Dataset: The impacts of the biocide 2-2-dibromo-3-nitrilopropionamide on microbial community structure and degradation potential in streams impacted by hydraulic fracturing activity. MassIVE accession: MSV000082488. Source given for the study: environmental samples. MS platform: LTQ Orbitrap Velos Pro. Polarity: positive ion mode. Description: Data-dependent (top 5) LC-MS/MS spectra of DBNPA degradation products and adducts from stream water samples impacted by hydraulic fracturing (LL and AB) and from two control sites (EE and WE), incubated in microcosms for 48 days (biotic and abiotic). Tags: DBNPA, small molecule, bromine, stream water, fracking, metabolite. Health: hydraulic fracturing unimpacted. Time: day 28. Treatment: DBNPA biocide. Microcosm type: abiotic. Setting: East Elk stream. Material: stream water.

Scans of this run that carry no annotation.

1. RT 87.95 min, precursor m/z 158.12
140.1070 999
114.0913 409
96.9608 92
106.9920 74
113.0598 71
116.9765 60
125.8608 26
136.0047 25
109.9889 24
70.0153 24
95.1140 24
62.9930 21

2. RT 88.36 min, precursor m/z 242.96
196.9535 999
227.9355 256
181.9300 234
214.9644 154
197.9614 114
187.0377 114
225.0641 94
197.0582 88
198.9689 85
225.9773 83
197.0331 65
197.9016 43
169.0269 38
193.1386 34
224.9938 32
226.1445 27
215.0677 24
126.9990 23

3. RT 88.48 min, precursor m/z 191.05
144.9822 999
129.9587 960
116.9872 494
145.9899 351
119.0029 171
175.0490 169
175.9641 160
146.9977 147
162.9926 100
98.9765 100
162.9564 81
145.0274 49
163.0374 38
100.9922 38
147.9690 36
126.9830 30
126.9719 30
119.0115 27
130.9660 27

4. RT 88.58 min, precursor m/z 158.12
140.1070 999
114.0914 388
96.9608 155
106.9919 122
113.0598 95
116.9763 85
128.9508 39
114.0695 26
58.0753 25
130.8378 24
58.0597 24
94.0314 24
153.9040 23
52.0529 21

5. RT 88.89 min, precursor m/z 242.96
196.9536 999
227.9356 274
181.9301 256
214.9641 152
225.0645 117
187.0378 116
225.9772 115
197.9616 111
197.0585 101
198.9690 85
169.0270 56
224.9934 48
193.1386 42
197.0322 39
226.1441 29
197.9010 22

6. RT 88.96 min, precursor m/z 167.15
139.1230 999
122.0965 849
109.9859 365
152.9020 360
109.1422 346
139.0486 299
54.9791 288
142.9903 283
84.0621 282

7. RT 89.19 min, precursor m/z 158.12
140.1071 999
114.0914 352
96.9610 146
113.0598 94
116.9764 66
106.9918 64
114.9714 29
132.9738 26
140.1405 25
85.9235 22
93.9831 20

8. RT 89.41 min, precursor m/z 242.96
196.9536 999
227.9357 292
181.9303 274
214.9640 154
225.0646 142
187.0373 138
197.9613 126
197.0583 119
225.9775 109
198.9690 94
169.0270 71
224.9928 61
238.9730 53
197.0334 52
193.1388 46
214.9279 35
199.9396 26
197.9009 23
174.0489 22
226.1426 21
117.9948 21
101.0456 20

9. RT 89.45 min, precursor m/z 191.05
144.9821 999
129.9586 930
116.9872 466
145.9899 425
119.0028 251
175.0487 192
175.9641 171
146.9978 146
98.9766 107
162.9927 95
162.9563 75
145.0268 67
147.9688 43
100.9924 40
128.9986 38
163.0375 27
151.0672 25
107.9060 23
180.0576 22
65.0745 22
55.8952 21
98.8645 20

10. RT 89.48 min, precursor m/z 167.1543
167.1543 999
122.0963 129
139.1232 112
58.9824 37
107.1270 37
142.0968 36
122.9462 33
115.8637 33

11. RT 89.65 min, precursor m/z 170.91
152.9034 999
119.9745 599
77.0970 541
63.0764 478
162.8620 476
142.8423 474
168.9712 462
132.9037 459
69.9925 446
69.9469 432
153.8450 423
56.9116 423
149.0102 422
158.8988 408
86.9213 389
131.8990 389
91.0083 388
141.9745 386
54.9487 383
97.9744 367

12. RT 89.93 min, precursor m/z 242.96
196.9535 999
181.9299 245
227.9355 228
187.0376 169
214.9640 148
225.0646 132
197.9616 115
225.9776 106
197.0583 95
198.9691 83
224.9936 75
169.0269 67
197.0324 32
228.1235 23
139.9328 21
69.0787 21
226.1421 21
55.9505 20

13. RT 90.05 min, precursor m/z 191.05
129.9586 999
144.9822 910
116.9872 368
145.9899 336
119.0029 204
175.0490 203
175.9642 170
146.9977 134
98.9765 88
145.0270 64
162.9929 63
162.9564 56
164.0011 38
100.9921 37
130.9663 37
126.9716 25
147.9697 24
128.9986 23
126.0562 23
67.0276 22
174.8665 21
100.0024 20

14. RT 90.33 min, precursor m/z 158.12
140.1071 999
114.0914 400
96.9609 200
106.9920 172
113.0597 119
116.9762 95
114.9717 64
124.9672 43
138.9897 24
80.8907 23
111.8920 23
54.9151 20
71.9924 20

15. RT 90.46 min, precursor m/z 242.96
196.9535 999
227.9356 245
181.9300 212
187.0375 131
214.9641 116
225.0642 113
197.9615 111
198.9691 105
225.9774 96
197.0581 82
224.9935 61
169.0265 51
197.0325 49
226.1435 32
193.1387 25
